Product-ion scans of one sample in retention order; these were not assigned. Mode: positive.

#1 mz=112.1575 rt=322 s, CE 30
70.066(100)

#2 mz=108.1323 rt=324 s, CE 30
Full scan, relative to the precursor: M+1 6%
108.132(100)
60.081(12)
61.087(7)
58.066(2)

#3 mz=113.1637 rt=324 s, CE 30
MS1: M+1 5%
113.164(100)
69.137(25)
66.116(1)

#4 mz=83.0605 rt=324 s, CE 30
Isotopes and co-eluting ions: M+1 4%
83.061(100)
56.050(2)

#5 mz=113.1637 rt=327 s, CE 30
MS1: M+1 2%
96.081(100)
70.065(81)

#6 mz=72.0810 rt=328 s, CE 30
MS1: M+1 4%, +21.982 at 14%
72.081(100)
55.055(2)

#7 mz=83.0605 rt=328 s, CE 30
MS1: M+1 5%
83.061(100)
56.050(2)

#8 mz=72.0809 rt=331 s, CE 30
72.081(100)
55.055(1)

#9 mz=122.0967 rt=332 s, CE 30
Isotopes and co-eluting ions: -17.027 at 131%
122.097(100)
79.054(1)

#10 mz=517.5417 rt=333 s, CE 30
464.284(100)
126.022(16)
339.269(13)
201.164(8)
208.064(7)
215.180(7)
482.294(6)
321.259(6)
175.149(4)
161.133(3)
135.117(3)
149.133(3)
189.164(2)
147.118(2)
302.144(2)
177.128(2)

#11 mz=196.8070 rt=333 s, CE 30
84.045(100)
95.086(93)
81.070(75)
69.070(38)
67.055(35)

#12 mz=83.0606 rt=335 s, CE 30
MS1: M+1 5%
83.061(100)
56.050(2)

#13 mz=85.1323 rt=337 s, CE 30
68.130(100)
66.116(47)
85.132(46)

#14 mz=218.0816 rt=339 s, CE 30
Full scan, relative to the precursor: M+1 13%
218.082(100)
196.848(1)

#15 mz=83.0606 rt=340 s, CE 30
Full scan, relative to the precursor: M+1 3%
83.061(100)
56.050(2)

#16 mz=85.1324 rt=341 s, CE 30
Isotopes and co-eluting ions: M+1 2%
68.130(100)
66.116(47)
85.132(47)

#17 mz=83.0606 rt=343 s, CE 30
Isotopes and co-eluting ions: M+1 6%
83.061(100)
56.050(2)

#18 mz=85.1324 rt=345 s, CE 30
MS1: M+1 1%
68.130(100)
85.132(47)
66.116(46)

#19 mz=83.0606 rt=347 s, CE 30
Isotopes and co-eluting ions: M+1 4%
83.061(100)
56.050(2)

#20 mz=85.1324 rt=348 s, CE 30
68.130(100)
66.116(50)
85.132(46)

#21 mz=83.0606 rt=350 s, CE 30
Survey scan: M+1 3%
83.061(100)
56.050(2)

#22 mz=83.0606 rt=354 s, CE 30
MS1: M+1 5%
83.061(100)
56.050(2)

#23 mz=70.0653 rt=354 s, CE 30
70.065(100)
68.050(1)

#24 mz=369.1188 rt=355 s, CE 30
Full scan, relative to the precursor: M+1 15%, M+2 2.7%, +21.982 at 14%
177.055(100)
145.029(18)

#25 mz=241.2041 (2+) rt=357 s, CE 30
58.065(100)
342.265(66)
241.204(63)
123.117(31)
81.070(12)
140.144(7)
84.081(5)
343.268(5)
464.373(3)

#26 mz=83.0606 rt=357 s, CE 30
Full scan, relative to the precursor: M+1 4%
83.061(100)
56.050(3)

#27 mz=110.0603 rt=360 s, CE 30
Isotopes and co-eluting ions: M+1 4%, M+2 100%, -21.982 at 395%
110.060(100)
82.065(4)

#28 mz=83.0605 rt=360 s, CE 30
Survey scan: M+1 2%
83.061(100)
56.050(2)

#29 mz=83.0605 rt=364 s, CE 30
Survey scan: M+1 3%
83.061(100)
56.050(2)

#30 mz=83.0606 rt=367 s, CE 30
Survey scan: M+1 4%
83.061(100)
56.050(2)

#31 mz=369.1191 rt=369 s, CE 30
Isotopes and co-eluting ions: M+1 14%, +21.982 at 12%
177.055(100)
145.029(17)

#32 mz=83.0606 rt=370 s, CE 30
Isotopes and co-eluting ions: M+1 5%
83.061(100)
56.050(2)

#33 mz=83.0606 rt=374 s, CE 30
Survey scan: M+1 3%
83.061(100)
56.050(2)

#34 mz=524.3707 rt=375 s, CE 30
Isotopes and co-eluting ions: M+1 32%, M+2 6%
59.061(100)

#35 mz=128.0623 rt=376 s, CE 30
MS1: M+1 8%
128.062(100)
52.902(1)

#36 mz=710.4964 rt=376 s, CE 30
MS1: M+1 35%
245.187(100)
86.097(87)
412.286(5)
132.102(3)
199.181(3)
430.297(2)

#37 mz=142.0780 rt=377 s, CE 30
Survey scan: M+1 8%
142.078(100)
96.053(7)
86.097(3)
82.982(1)

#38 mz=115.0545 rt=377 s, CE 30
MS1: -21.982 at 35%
115.055(100)
51.117(3)

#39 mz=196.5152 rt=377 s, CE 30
84.045(100)
95.086(69)
81.070(68)
181.101(52)

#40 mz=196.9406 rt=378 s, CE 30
155.086(100)
182.109(95)
169.102(73)

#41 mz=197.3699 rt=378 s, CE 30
155.086(100)
182.109(93)
169.102(63)
95.086(45)

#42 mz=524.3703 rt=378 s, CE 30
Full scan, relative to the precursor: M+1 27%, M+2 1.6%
59.061(100)

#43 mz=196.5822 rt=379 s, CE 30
95.086(100)
81.070(93)
84.045(90)

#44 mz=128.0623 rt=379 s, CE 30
128.062(100)
111.933(2)
122.040(2)

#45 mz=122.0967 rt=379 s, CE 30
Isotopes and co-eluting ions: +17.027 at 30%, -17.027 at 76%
122.097(100)
79.054(2)

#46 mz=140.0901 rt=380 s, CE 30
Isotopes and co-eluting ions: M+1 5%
140.090(100)
97.084(8)
113.079(3)
96.045(2)

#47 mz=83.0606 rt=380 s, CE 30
83.061(100)
56.050(1)

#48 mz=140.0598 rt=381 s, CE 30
97.084(100)
113.079(36)
140.064(14)

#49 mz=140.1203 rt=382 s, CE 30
97.084(100)
113.079(35)

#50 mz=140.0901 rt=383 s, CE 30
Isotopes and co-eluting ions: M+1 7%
140.090(100)
97.084(7)
113.079(2)

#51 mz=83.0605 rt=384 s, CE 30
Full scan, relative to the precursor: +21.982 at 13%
83.061(100)
56.050(2)

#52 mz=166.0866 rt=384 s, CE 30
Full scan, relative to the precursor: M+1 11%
166.087(100)
151.063(1)

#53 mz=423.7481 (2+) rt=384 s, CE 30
120.081(100)
86.097(74)
233.165(36)
110.072(32)
251.151(19)
586.335(17)
132.102(16)
195.088(14)
344.204(10)
166.062(10)
308.172(9)
715.394(7)
473.251(7)
261.161(6)
455.242(6)
342.157(5)
324.145(5)
423.747(5)

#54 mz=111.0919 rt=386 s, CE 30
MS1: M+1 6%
111.092(100)
70.065(21)

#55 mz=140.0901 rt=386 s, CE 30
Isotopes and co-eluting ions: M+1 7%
140.090(100)
97.084(8)
113.079(2)

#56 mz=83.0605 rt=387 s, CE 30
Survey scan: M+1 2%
83.061(100)
56.050(2)

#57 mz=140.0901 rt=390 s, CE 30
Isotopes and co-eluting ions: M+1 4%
140.090(100)
97.084(7)
113.079(2)
96.044(1)

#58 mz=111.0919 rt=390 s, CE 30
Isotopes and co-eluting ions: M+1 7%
111.092(100)
70.065(22)

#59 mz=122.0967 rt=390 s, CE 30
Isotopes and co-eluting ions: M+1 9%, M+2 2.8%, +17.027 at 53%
122.097(100)
79.055(1)

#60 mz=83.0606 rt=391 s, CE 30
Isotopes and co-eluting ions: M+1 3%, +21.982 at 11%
83.061(100)
56.050(3)

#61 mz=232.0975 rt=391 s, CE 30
232.097(100)
215.093(5)
159.031(3)
142.004(2)
158.027(2)
58.022(1)
58.025(1)
141.000(1)

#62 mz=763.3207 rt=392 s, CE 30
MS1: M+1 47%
587.288(100)
462.204(97)
463.211(48)
763.320(23)
390.182(21)
404.197(20)
346.192(17)
419.222(15)
464.219(15)
344.177(12)
360.208(11)
638.237(10)
403.190(10)
639.245(9)
297.124(9)
331.168(7)
299.140(6)
445.201(5)

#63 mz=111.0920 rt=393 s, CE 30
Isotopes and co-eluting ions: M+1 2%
111.092(100)
70.065(22)

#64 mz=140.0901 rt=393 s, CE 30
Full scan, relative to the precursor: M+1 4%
140.090(100)
97.084(6)
96.044(3)
113.079(3)
62.952(1)

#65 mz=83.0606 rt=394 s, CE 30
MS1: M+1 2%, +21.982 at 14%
83.061(100)
56.050(2)

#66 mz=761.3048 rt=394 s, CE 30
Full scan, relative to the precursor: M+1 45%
585.272(100)
462.203(95)
463.211(38)
761.303(28)
360.208(16)
344.176(16)
404.198(15)
390.182(13)
638.235(12)
639.244(11)
419.221(11)
299.140(11)
297.125(11)
464.220(9)
346.193(8)
403.191(8)
445.201(6)
743.286(4)

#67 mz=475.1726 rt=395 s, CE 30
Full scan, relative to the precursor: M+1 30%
299.140(100)
475.171(9)

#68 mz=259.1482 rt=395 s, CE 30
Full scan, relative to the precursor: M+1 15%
151.087(100)
212.799(97)
241.984(94)
168.967(91)

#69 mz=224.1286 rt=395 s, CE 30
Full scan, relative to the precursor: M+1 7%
224.129(100)
200.973(2)
56.033(1)
56.030(1)
155.976(1)
177.956(1)

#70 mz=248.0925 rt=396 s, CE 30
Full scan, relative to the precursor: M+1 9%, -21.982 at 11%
248.092(100)
158.097(5)
186.092(2)
62.020(1)
62.024(1)

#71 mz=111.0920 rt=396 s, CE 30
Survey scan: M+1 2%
111.092(100)
70.065(21)

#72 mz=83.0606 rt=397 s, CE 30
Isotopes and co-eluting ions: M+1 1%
83.061(100)
56.050(2)

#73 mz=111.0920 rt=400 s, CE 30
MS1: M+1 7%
111.092(100)
70.065(22)

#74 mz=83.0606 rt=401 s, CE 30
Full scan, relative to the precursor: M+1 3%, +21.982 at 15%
83.061(100)
56.050(2)

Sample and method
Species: Homo sapiens
Acquired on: Thermo Q Exactive Plus Orbitrap
Study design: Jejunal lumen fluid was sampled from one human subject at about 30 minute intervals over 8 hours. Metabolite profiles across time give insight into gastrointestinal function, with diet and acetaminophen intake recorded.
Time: time point 16
Method: HILIC, positive mode
Material: jejunum lumen supernatant
Sample: factor: Time point 16
Title: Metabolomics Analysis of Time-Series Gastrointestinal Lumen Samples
